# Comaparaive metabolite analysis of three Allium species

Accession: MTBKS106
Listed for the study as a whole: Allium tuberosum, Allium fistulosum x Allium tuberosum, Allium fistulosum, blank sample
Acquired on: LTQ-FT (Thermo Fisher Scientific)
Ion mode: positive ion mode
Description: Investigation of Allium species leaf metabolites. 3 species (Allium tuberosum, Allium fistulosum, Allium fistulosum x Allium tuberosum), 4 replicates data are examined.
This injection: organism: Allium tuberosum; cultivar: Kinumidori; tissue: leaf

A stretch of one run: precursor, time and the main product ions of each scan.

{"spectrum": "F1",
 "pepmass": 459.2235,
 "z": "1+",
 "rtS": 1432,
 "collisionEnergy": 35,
 "mz": [440.8506,442.8624,399.1539,415.1340,441.8528,175.2131,440.1753,408.3096,445.2269,269.9663,204.8029,416.0747,431.0371,443.9086,372.7249,338.2424,340.1625,265.1722],
 "i": [100.0,72.3,56.3,54.4,34.1,26.3,23.0,22.1,20.1,19.1,17.4,17.2,17.0,14.0,13.8,12.8,11.7,11.4]}

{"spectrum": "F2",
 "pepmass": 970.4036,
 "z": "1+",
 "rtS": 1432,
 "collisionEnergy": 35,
 "mz": [645.1661,807.1287,937.1910,951.2078,646.2523,492.1553,938.1807,789.1759,775.2548,952.2998,808.1390,757.2392,613.2448,919.2408,920.3381,790.2828,776.1498,758.1185],
 "i": [100.0,77.7,52.6,42.0,37.6,33.5,29.3,27.7,25.2,25.0,22.0,21.5,20.1,18.9,15.1,14.6,11.4,11.2]}

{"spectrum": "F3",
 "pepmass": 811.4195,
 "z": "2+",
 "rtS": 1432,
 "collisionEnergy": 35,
 "mz": [736.6059,680.0974,737.4985,788.1155,1164.5347,722.6703,680.9433,666.0543,1165.5453,793.0775,1065.5111,1221.5557,801.7577,788.9219,1066.5425,727.6236,666.9368,793.8755],
 "i": [100.0,44.4,19.4,19.4,17.2,13.9,10.4,10.1,8.9,6.7,6.3,6.2,5.4,5.1,4.4,3.9,3.7,3.6]}

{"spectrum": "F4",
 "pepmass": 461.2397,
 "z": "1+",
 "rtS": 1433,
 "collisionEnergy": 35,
 "mz": [442.9309,445.0378,429.9679,425.0049,400.9669,417.0541,428.0343,177.1703,429.0926,407.2399,446.0267,413.8030,415.0695,375.2348,295.0472,195.1185,443.7514],
 "i": [100.0,13.5,11.0,6.7,5.2,4.8,4.3,3.7,3.4,3.0,2.9,2.9,2.6,2.5,2.5,2.2,2.1]}

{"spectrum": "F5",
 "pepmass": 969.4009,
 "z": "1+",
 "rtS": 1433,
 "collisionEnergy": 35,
 "mz": [645.0615,937.2158,951.2026,807.2602,919.3256,775.0443,757.1094,492.2025,789.1261,806.5544,613.1082,932.7789,460.1235,770.5026,923.5636,893.2610,636.1976,480.4473],
 "i": [100.0,51.1,50.7,45.5,37.2,33.5,30.5,30.4,23.8,21.5,20.3,6.9,6.5,6.2,5.3,5.2,4.7,3.7]}

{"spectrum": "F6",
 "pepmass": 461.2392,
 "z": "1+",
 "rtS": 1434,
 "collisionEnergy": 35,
 "mz": [442.9524,429.9821,445.0792,177.0021,213.1817,425.3780,428.0897,417.1552,451.6662,428.8430,416.4806,379.7150,195.1276,419.7493,407.1770,414.9857],
 "i": [100.0,20.9,19.2,6.8,6.1,5.4,5.3,4.3,3.4,3.3,3.0,2.9,2.6,2.6,2.2,2.0]}

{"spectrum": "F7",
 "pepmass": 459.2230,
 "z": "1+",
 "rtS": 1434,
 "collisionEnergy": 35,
 "mz": [443.0685,441.0923,444.1081,427.2975,415.1261,399.1179,373.4140,175.1985,442.3276,411.0113,288.1920,405.4588,260.7657,366.8226,414.2485,422.1293,198.9570,436.6819],
 "i": [100.0,36.2,32.6,22.3,20.9,18.7,16.7,15.1,13.8,12.2,11.8,11.5,10.4,9.9,9.5,9.2,9.0,8.9]}

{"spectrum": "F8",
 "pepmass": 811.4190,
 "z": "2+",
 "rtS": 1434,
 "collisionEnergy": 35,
 "mz": [736.6212,680.5249,679.8183,737.4860,788.1824,1164.5298,666.1058,722.5756,1165.5487,801.6717,1065.4675,1221.4863,794.0905,789.0383,793.1613,1066.6106,1166.5220,727.7544],
 "i": [100.0,30.8,26.7,19.4,17.3,17.1,14.1,13.2,10.9,8.2,7.4,6.5,6.0,5.8,5.6,4.9,4.6,4.5]}

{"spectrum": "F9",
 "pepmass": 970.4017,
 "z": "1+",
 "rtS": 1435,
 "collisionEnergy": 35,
 "mz": [646.1371,938.2471,645.1516,937.1946,807.9695,757.1712,951.3376,775.2070,790.1940,920.3373,952.1815,492.1241,807.0048,776.1250,789.1226,758.2170,924.3886,613.0003],
 "i": [100.0,95.1,74.6,70.1,65.0,64.6,60.3,58.4,57.4,55.3,48.5,46.2,39.8,32.2,29.2,25.7,20.6,20.4]}

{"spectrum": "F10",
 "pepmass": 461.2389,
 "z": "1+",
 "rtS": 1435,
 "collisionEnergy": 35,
 "mz": [443.0191,445.1422,430.0446,195.1779,428.0806,213.2138,425.1209,417.1240,299.0359,401.1515,444.4334,426.0539],
 "i": [100.0,13.4,10.9,7.4,7.1,6.5,5.0,4.1,3.3,2.3,2.2,2.1]}

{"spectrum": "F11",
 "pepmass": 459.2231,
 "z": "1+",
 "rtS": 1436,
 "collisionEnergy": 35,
 "mz": [443.0966,441.2024,415.1609,442.3602,393.2728,398.9082,411.0951,427.1287,438.3589,444.0324,331.0293,357.1295,413.0767,211.0064,451.3440,432.2078,383.2842,401.1427],
 "i": [100.0,77.9,61.5,46.5,34.8,34.3,30.6,22.5,20.9,20.7,20.7,20.5,19.1,15.9,14.5,14.5,14.4,12.9]}

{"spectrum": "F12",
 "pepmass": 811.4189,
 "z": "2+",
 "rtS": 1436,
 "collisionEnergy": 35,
 "mz": [737.0200,736.3323,680.4957,679.8317,788.1038,1164.5594,722.6649,666.0307,1165.5784,793.2249,801.7530,728.1609,1065.5442,1221.5876,1066.5482,1222.5730,1166.6458,666.9835],
 "i": [100.0,90.4,46.4,41.8,26.7,24.0,20.0,17.2,15.0,13.6,12.3,9.9,9.8,9.6,7.2,7.0,6.7,5.4]}

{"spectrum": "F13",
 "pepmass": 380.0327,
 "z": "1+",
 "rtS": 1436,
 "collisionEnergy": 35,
 "mz": [311.9344],
 "i": [100.0]}

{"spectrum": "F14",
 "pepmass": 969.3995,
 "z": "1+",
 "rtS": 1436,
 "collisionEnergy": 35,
 "mz": [937.2067,644.9708,951.3330,807.2339,789.0479,757.1978,919.1733,775.3386,613.1119,492.1012,789.6837,788.3910,933.5884,771.3097,950.6955,636.2521,919.8210,460.2379],
 "i": [100.0,74.9,72.2,69.8,65.3,64.1,57.9,34.3,27.6,19.0,16.5,16.4,15.7,15.6,14.3,13.5,12.3,11.6]}

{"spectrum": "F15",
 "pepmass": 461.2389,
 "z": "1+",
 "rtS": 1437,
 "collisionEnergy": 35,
 "mz": [442.9165,444.9469,430.0924,427.9861,417.1348,177.0837,195.1648,413.9934,375.0447,420.0841,317.2493,326.9675,415.1247,407.4703,175.1985,379.9803],
 "i": [100.0,18.9,17.5,10.7,10.4,4.6,3.9,3.8,2.8,2.6,2.4,2.4,2.3,2.3,2.2,2.1]}

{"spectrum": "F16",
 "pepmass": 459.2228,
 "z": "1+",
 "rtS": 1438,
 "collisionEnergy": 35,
 "mz": [442.8761,441.1389,357.1727,393.1480,175.1371,415.2115,368.9761,399.0775,427.2864,423.2493,431.3866,382.0813,418.7084,383.1488,413.1295,397.3534,400.9239,381.2207],
 "i": [100.0,53.5,35.9,35.3,27.4,26.8,22.1,21.8,21.2,19.6,17.6,17.2,13.8,13.3,13.2,12.7,11.3,11.3]}

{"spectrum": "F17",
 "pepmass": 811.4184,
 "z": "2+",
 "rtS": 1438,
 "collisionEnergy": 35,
 "mz": [736.9973,736.3317,680.1106,787.9138,788.6106,1164.5272,1165.6263,666.6818,722.6483,680.9741,665.9025,1066.4783,1221.5320,1065.4568,737.9116,727.7114,793.2867,794.1340],
 "i": [100.0,74.2,68.9,27.1,20.4,19.9,15.3,14.9,14.0,13.0,12.9,10.0,9.2,9.1,9.0,7.5,7.4,7.4]}

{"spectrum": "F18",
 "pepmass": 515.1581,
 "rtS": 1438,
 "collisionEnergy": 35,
 "mz": [429.0498,471.0433,267.0596,411.1259,265.1714,497.0649,327.1006,309.2069],
 "i": [100.0,84.7,30.6,8.0,5.0,4.8,4.1,2.7]}

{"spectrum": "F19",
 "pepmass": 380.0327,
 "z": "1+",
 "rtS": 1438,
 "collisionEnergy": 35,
 "mz": [311.9321],
 "i": [100.0]}

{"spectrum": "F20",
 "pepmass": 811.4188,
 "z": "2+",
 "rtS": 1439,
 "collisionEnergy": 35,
 "mz": [736.5768,680.1262,737.4877,788.1476,1164.5735,722.6183,666.1286,1165.5668,793.6098,1065.5021,681.0836,801.7566,1221.5303,727.5517,788.9108,1222.5425,794.5750,994.5073],
 "i": [100.0,46.4,20.0,19.2,17.3,10.8,10.8,10.3,7.9,6.9,6.9,6.9,6.1,4.8,4.2,4.1,3.8,3.8]}

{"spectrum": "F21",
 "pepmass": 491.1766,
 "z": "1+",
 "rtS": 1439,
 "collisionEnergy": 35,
 "mz": [243.0918,225.1904,169.1780],
 "i": [100.0,16.8,3.2]}

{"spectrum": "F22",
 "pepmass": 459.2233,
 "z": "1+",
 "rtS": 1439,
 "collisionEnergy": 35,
 "mz": [442.9782,441.0533,393.1885,357.1318,175.0313,401.1413,443.9923,297.0471,399.0019,412.9278,381.0062,368.9834,421.0975,415.0995,358.0741,423.2120,450.8026,286.7486],
 "i": [100.0,67.5,58.6,33.5,31.9,30.6,30.5,29.1,28.0,27.6,26.3,23.5,17.4,15.5,14.7,11.5,11.5,11.3]}

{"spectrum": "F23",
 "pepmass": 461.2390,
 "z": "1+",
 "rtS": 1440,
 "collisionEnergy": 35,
 "mz": [443.0199,430.0557,417.1076,444.9102,213.1191,442.3723,177.1917,375.1353,414.0878,428.1081,446.0506,425.0672,294.8437,415.1141],
 "i": [100.0,17.5,14.9,14.2,8.2,7.4,7.1,4.5,3.8,3.3,3.3,2.5,2.4,2.2]}

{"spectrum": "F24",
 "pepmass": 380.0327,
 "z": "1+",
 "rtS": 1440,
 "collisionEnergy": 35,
 "mz": [311.9651,311.1420,310.0426],
 "i": [100.0,16.7,3.7]}

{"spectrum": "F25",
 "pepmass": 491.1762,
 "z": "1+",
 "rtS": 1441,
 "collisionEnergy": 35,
 "mz": [243.0960,225.1759,169.1698],
 "i": [100.0,15.1,3.7]}

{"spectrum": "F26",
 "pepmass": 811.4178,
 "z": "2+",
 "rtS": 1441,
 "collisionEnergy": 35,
 "mz": [736.5956,680.5223,679.7914,788.1777,737.5846,1164.5502,666.0802,722.5949,1165.5309,793.7358,801.7822,1066.5938,1221.6254,1065.5312,727.8137,788.9486,1166.5359,1222.6311],
 "i": [100.0,27.1,22.6,16.4,15.3,14.5,14.5,12.3,9.0,7.9,7.6,7.1,6.7,6.1,4.4,4.1,4.1,3.4]}

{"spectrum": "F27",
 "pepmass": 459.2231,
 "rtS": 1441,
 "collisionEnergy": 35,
 "mz": [442.9431,393.0155,356.9728,441.2125,381.0957,429.5071,415.1039,265.0168,399.0611,373.0437,413.0042,175.1753,423.0466,444.1068,426.9397,368.9757,297.0274,437.0320],
 "i": [100.0,42.6,31.0,27.8,27.0,26.8,24.0,19.5,17.0,16.1,15.5,14.8,14.8,13.8,13.4,12.7,12.6,11.8]}

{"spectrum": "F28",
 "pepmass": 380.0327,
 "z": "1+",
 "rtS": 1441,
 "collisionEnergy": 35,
 "mz": [311.9466,311.3259,310.2376],
 "i": [100.0,9.9,2.2]}

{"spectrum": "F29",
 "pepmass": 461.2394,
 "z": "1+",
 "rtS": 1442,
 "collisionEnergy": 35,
 "mz": [442.9363,429.9225,444.9296,417.1160,427.9893,414.0287,213.1968,446.0107,425.2872,414.9652,389.1999,405.3081,375.2198,295.0703],
 "i": [100.0,20.2,14.5,11.9,7.3,6.0,4.6,3.5,3.2,2.6,2.3,2.2,2.1,2.0]}

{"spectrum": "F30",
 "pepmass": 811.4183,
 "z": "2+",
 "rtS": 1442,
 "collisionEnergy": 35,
 "mz": [736.6070,680.0859,788.1705,1164.5759,737.5421,1165.5857,681.0440,723.1141,793.1625,722.3649,1065.4830,666.5695,1221.6108,665.8195,727.5698,794.0548,789.0999,802.1347],
 "i": [100.0,44.3,17.2,16.3,12.0,8.9,8.3,8.2,8.1,7.4,7.1,6.8,6.2,6.2,4.3,4.2,4.1,3.8]}

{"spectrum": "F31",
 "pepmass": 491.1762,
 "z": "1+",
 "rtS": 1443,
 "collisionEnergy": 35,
 "mz": [243.0979,225.0870,169.0915],
 "i": [100.0,15.8,3.2]}

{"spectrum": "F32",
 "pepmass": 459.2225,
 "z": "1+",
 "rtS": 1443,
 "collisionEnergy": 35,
 "mz": [442.9248,415.2053,441.0854,211.1620,393.2170,423.2090,444.2114,174.8806,297.2640,426.8407,413.0233,398.9053,417.2016,356.9280,381.3633,428.6987,257.1385,441.9498],
 "i": [100.0,60.5,46.4,39.2,33.0,27.9,24.0,21.7,17.9,16.6,15.9,14.6,12.9,12.0,11.4,11.0,10.9,10.8]}

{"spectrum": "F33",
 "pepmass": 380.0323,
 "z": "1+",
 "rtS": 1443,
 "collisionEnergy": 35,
 "mz": [311.9328],
 "i": [100.0]}

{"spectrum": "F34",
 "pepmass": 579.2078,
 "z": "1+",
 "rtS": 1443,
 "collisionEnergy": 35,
 "mz": [549.5247,569.5314,367.2261,550.4793,547.2040,570.4481,307.2230,556.6207,561.2101,521.4440,416.4173,457.1612,448.3821,490.9689,335.2592,195.1042,267.1956,386.9655],
 "i": [100.0,64.9,21.6,17.2,10.0,9.8,8.3,8.3,6.6,5.4,4.2,3.9,3.6,3.4,3.0,2.9,2.9,2.8]}

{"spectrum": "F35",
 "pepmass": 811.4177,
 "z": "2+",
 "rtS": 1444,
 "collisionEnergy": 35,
 "mz": [736.5997,679.8007,680.4358,788.1927,1164.5536,666.0092,737.5357,1165.5426,681.0495,793.5567,1221.6016,722.4576,723.1027,1065.4746,1222.5713,802.0825,1066.5714,994.5362],
 "i": [100.0,27.1,25.3,17.1,16.8,13.6,12.9,11.1,10.4,7.4,7.3,7.0,6.2,5.6,5.3,4.8,4.4,4.2]}

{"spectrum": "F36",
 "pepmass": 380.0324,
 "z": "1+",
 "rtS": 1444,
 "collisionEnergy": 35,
 "mz": [311.8488],
 "i": [100.0]}

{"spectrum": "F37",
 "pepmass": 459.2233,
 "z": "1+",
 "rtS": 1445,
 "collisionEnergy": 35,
 "mz": [442.9385,415.1373,440.8902,373.2615,413.1011,443.7642,423.1025,427.2509,431.9372,296.9424,414.0492,357.2173,400.1087,399.1343,392.1515,193.2251,417.8663,259.1855],
 "i": [100.0,74.9,68.4,51.2,24.2,22.9,15.5,14.5,14.5,13.4,13.0,10.8,9.7,9.4,8.0,7.9,7.3,7.3]}

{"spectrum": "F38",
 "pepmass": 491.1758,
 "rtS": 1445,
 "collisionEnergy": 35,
 "mz": [243.0757,225.1368,169.1065],
 "i": [100.0,16.7,2.8]}

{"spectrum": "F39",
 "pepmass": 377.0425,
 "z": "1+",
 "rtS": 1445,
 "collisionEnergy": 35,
 "mz": [308.9946,307.9845],
 "i": [100.0,33.8]}

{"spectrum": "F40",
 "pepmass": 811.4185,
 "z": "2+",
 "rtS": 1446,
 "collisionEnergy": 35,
 "mz": [736.5925,680.0984,737.4706,788.0663,1164.4493,722.6286,1165.5144,681.0652,666.4970,1065.5381,789.0189,1221.5122,801.6413,793.1529,665.7521,794.1613,727.7261,994.4909],
 "i": [100.0,43.5,20.8,16.1,14.6,10.7,10.7,9.7,7.3,6.0,5.8,5.6,4.9,4.6,4.5,4.4,3.7,3.5]}

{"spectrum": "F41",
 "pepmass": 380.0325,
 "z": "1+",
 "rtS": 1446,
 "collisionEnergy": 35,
 "mz": [311.9274],
 "i": [100.0]}

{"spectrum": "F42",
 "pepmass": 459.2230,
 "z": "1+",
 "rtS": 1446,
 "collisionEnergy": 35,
 "mz": [443.0912,415.1419,373.0928,441.1946,259.1018,297.2663,443.8600,442.4248,175.1921,426.5136,393.0369,423.0417,413.1459,432.0721,398.3944,256.0097,399.0229,330.1982],
 "i": [100.0,61.6,57.6,57.1,21.7,21.5,21.1,17.3,15.9,13.9,13.5,13.1,11.4,10.7,10.5,9.3,9.3,9.1]}

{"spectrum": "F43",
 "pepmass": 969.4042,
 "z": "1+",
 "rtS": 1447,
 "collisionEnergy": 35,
 "mz": [937.2828,807.0981,775.2769,919.1703,951.1285,789.2554,757.3027,613.2172,645.2470,846.3295,931.6562,684.3182,814.1956,901.2531,592.2148,946.4481,721.3362,883.2964],
 "i": [100.0,93.8,66.1,44.3,36.7,35.3,32.9,27.0,24.4,15.5,15.0,10.8,10.8,7.6,5.2,4.9,4.6,4.0]}

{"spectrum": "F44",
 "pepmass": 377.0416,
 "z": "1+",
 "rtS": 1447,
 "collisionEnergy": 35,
 "mz": [308.9729,307.9176],
 "i": [100.0,32.3]}

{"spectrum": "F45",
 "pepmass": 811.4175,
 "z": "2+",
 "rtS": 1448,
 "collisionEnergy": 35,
 "mz": [736.5748,680.1270,737.5848,788.1230,1164.5289,1165.5662,723.1166,793.2028,681.0651,722.3677,666.4678,665.8368,1065.4961,1221.5120,728.0754,802.0135,788.9992,794.1025],
 "i": [100.0,44.1,21.1,19.2,15.4,10.6,9.1,7.8,7.8,7.3,7.3,7.0,5.9,5.8,5.3,5.3,4.3,4.2]}

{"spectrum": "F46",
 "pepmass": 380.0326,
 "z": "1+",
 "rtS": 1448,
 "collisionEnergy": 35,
 "mz": [311.8784],
 "i": [100.0]}

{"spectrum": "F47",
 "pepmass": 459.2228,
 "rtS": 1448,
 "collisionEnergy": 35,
 "mz": [443.0423,373.1508,441.2469,415.2218,440.4681,444.3321,429.1236,413.2152,397.0506,385.1045,265.0882,357.0874,322.3126,400.8187,431.0809,398.9743,361.3425,303.0218],
 "i": [100.0,50.8,39.7,31.7,31.6,23.2,18.7,18.6,13.3,11.6,9.9,9.6,9.4,8.8,8.7,8.6,8.4,7.1]}

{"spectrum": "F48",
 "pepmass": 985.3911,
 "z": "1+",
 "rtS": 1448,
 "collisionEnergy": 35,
 "mz": [967.1659,805.3151,968.5759,792.7871,963.3208,923.7244,830.7528,823.8484,861.8057,822.6688,964.5537,592.3060,957.6277,791.0643,811.2922,329.7457,971.4875,935.2224],
 "i": [100.0,58.1,41.6,40.3,40.3,38.3,28.1,26.9,26.2,24.8,23.2,22.9,22.9,22.4,21.3,21.1,20.9,19.0]}

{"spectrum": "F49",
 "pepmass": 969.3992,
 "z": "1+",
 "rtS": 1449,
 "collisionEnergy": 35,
 "mz": [937.2320,807.2492,775.2707,919.2200,645.2087,613.2006,757.2640,951.2788,814.2914,846.2930,789.2377,901.2278,652.3131,796.0886,739.2544,684.0850,909.0645,919.9803],
 "i": [100.0,73.1,69.9,37.2,27.3,26.2,24.6,21.9,16.3,13.2,10.8,9.3,7.8,5.9,4.6,4.0,3.9,3.6]}

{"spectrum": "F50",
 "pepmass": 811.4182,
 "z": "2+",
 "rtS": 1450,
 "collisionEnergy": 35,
 "mz": [736.9995,736.3240,679.8989,680.5366,788.0981,1164.5751,666.0678,722.6193,1165.5895,801.7280,1065.4866,793.1442,1222.5601,1221.4705,1066.4803,788.9576,727.7563,1166.5618],
 "i": [100.0,96.9,55.4,44.7,28.7,25.5,23.5,21.8,20.2,13.6,12.1,11.4,8.3,8.3,7.8,7.6,7.0,6.3]}

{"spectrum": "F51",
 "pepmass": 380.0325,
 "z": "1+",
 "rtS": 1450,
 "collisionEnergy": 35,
 "mz": [311.9336],
 "i": [100.0]}

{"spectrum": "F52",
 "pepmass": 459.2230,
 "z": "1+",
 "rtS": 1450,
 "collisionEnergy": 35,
 "mz": [442.8654,373.0286,441.1570,415.1404,443.9848,440.4787,406.9372,175.2168,413.3456,344.2310,399.0500,297.0771,321.2381,354.9922,449.7754,322.2761,383.3372,417.2635],
 "i": [100.0,53.9,48.2,34.8,19.3,19.3,18.7,16.7,11.4,9.2,8.1,7.9,7.7,7.7,7.1,7.0,7.0,6.8]}

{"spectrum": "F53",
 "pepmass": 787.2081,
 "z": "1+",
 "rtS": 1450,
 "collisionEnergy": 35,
 "mz": [765.6505,624.4761,755.3095,665.1237,769.3836,622.2806,777.2770,583.2386,742.2985,546.3553,491.3029,625.5963,667.4260,381.1563,339.1695,697.5356,664.4461,593.4421],
 "i": [100.0,72.9,65.5,59.6,58.4,51.8,42.4,39.4,38.0,37.2,34.6,32.5,32.3,31.5,26.7,25.1,21.7,19.7]}

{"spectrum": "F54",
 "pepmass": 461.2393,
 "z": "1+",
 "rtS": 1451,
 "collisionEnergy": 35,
 "mz": [442.9050,213.2065,195.1560,444.9090,430.0218,303.2483,425.3026,442.2574,417.1150,248.9041,407.2458,428.0776,414.1378,231.0390,219.2671,255.2304,237.1638,363.0892],
 "i": [100.0,40.0,18.2,16.4,15.1,12.3,10.9,10.5,9.7,9.0,8.9,6.4,6.3,4.9,4.7,4.6,4.5,4.3]}

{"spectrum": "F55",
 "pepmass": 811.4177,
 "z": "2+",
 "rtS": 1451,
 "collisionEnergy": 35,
 "mz": [736.5765,680.1210,788.1617,737.4718,1164.5619,722.5955,1165.6158,681.0710,1221.5441,793.1961,665.8110,1065.4846,666.5178,801.8950,727.7103,1222.5896,789.1325,794.1289],
 "i": [100.0,45.0,19.6,18.0,15.6,12.7,9.1,8.5,6.8,6.7,6.7,6.3,5.9,5.3,4.8,4.5,4.1,3.9]}

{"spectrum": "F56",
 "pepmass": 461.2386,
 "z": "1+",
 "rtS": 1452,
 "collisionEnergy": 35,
 "mz": [443.0471,213.0718,195.1227,429.9881,425.1520,442.2184,249.0276,303.1778,445.1073,417.0680,407.1330,428.0277,424.2991,237.1942,231.0210,375.0706,431.0861,413.8891],
 "i": [100.0,80.0,47.5,20.2,19.5,18.0,17.9,16.0,14.7,9.2,8.2,7.6,6.3,5.7,5.4,4.3,4.1,3.3]}

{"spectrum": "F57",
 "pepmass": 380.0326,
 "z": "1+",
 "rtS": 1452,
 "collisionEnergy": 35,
 "mz": [311.9232],
 "i": [100.0]}

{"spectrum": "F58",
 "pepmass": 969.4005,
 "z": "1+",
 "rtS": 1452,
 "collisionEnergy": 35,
 "mz": [937.2646,807.2296,775.2959,613.1638,645.1791,757.3517,919.3829,951.2961,901.2172,814.2714,846.1537,684.1415,652.3057,789.3198,739.1887,788.6219,448.1343,731.1862],
 "i": [100.0,84.7,81.5,38.6,33.3,13.4,12.0,9.1,8.9,8.7,7.6,7.4,4.6,4.4,4.3,2.5,2.5,2.4]}

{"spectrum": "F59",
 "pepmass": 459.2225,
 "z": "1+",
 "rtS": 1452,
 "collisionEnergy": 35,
 "mz": [443.0179,440.9283,444.1126,415.0043,442.0925,417.2731,284.2663,398.8826,418.0995,413.0341,427.1519,450.2456,297.1325,416.0698,371.0952,344.6918,373.2318,400.2992],
 "i": [100.0,52.6,21.9,15.4,14.8,13.4,11.4,11.2,11.2,8.8,8.0,7.9,7.0,6.7,6.6,6.4,5.7,5.3]}

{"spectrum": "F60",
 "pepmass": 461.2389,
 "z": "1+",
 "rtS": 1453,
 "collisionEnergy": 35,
 "mz": [213.1311,177.2014,195.1639,442.9236,248.9857,425.1138,407.1508,303.2298,255.1642,417.1164,398.9939,430.1729,231.0483,236.9119,135.1260,175.2069,363.2516,186.9793],
 "i": [100.0,80.9,63.6,62.5,24.7,19.5,14.1,10.8,7.0,6.8,5.7,5.2,4.7,4.4,4.2,3.9,3.4,2.9]}

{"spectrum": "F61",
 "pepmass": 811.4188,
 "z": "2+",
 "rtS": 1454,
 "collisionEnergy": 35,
 "mz": [736.6019,680.0552,788.1229,1164.5181,737.4770,722.6480,666.0345,680.9986,1165.5430,1221.5507,1065.4563,1222.5914,793.3989,1066.4707,801.9606,727.6214,994.4583,794.1542],
 "i": [100.0,48.8,17.9,16.4,15.2,13.2,10.2,9.3,7.9,6.3,6.1,5.5,5.4,4.7,4.3,3.7,3.6,3.5]}

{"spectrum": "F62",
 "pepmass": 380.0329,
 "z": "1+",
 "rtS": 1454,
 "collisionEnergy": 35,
 "mz": [312.0134,311.2487,310.0883],
 "i": [100.0,22.4,3.8]}

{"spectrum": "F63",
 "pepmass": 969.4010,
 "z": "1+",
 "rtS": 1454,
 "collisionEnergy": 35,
 "mz": [937.1956,775.1479,807.3315,613.3095,645.1894,814.2912,919.1311,757.2812,684.1953,806.6454,951.3105,652.1992,901.2960,846.2129,612.6855,789.3538,595.2551,448.1855],
 "i": [100.0,77.9,76.6,34.5,27.4,11.8,11.7,10.3,8.3,8.2,6.2,5.5,5.5,4.0,3.9,3.9,3.3,2.9]}

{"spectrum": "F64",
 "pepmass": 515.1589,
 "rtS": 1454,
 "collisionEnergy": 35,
 "mz": [471.0729,429.1865,267.1780,309.1136,411.1714,497.1516],
 "i": [100.0,19.1,8.4,4.2,2.6,2.0]}

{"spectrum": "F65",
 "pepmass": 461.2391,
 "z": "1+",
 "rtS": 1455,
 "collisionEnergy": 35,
 "mz": [213.1516,177.2284,442.9058,195.1699,249.0207,425.0558,407.0428,231.0134,303.2825,237.1057,389.1816,381.2456,219.2130,297.1434,430.0086,444.9285,417.1065,399.0226],
 "i": [100.0,89.4,64.5,60.4,33.3,17.7,12.8,11.4,9.0,5.2,4.5,4.3,4.1,3.8,3.6,3.5,3.5,3.3]}

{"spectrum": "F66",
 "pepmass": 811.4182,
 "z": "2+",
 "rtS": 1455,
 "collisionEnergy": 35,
 "mz": [736.6085,680.1204,788.1606,737.5522,1164.5571,1165.5403,665.9058,1221.5510,723.0981,681.0038,1065.4639,801.7617,793.2319,722.3899,794.1160,994.4206,1222.6479,666.5663],
 "i": [100.0,49.2,17.7,16.2,14.3,9.6,8.0,7.5,7.4,7.1,6.8,6.1,6.1,5.6,4.9,4.6,4.4,4.3]}

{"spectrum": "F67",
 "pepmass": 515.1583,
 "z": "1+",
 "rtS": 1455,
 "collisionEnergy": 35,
 "mz": [471.1142,429.0692,267.2028,309.0986,411.2266,497.0358],
 "i": [100.0,19.5,9.8,4.0,4.0,2.8]}

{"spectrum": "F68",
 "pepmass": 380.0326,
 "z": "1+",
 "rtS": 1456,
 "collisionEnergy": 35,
 "mz": [311.9229],
 "i": [100.0]}

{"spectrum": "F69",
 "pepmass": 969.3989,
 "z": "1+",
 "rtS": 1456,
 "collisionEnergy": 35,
 "mz": [937.2670,775.1569,807.1565,613.1567,645.1373,814.2761,757.3574,919.1545,901.1776,684.2277,652.1083,951.1302,846.1703,739.1839,796.2034,778.4796,490.0489,595.1533],
 "i": [100.0,92.4,84.4,43.8,36.5,14.3,9.4,8.9,7.2,6.8,6.2,4.6,4.0,3.5,3.4,3.0,2.7,2.6]}

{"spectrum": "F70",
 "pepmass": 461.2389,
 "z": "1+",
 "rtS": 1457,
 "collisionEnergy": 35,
 "mz": [177.2141,213.0574,443.0504,195.2002,249.0466,425.0232,303.1551,445.1716,406.9077,230.9129,430.0611,417.1382,255.0782,399.0127,381.1781,360.7105,209.0689],
 "i": [100.0,93.4,64.1,46.4,28.2,13.8,10.7,7.4,7.4,7.1,5.6,5.4,5.0,3.3,2.9,2.5,2.2]}

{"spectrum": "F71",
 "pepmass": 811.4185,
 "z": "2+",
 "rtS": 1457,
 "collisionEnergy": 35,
 "mz": [736.3660,737.0828,680.0821,788.0915,1164.4873,680.9990,722.7131,1165.4819,666.5263,789.1006,1065.4722,793.2006,1221.6064,793.9444,665.7650,1066.5154,801.7110,727.7681],
 "i": [100.0,89.9,74.9,28.2,26.3,19.2,18.3,17.5,12.5,11.7,10.7,10.4,9.8,9.7,9.0,8.3,7.9,7.6]}

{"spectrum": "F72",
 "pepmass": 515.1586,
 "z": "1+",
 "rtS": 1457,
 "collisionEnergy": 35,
 "mz": [471.0966,429.1629,267.1165,309.1597,411.0969],
 "i": [100.0,22.1,13.4,3.5,3.0]}

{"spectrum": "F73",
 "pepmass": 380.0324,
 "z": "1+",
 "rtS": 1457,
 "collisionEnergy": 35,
 "mz": [312.0017,311.1633],
 "i": [100.0,9.7]}

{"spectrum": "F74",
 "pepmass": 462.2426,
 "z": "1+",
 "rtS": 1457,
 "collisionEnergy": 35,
 "mz": [444.0008,430.9725,446.0896,445.1743,429.1658,414.9523,418.3499,357.2263,447.2095,441.9887,452.8116,213.1263,416.1412,295.0816,319.1080,417.6800,344.1454],
 "i": [100.0,16.8,13.7,5.9,5.1,3.7,3.6,3.2,3.0,2.9,2.9,2.8,2.3,2.3,2.2,2.1,2.0]}
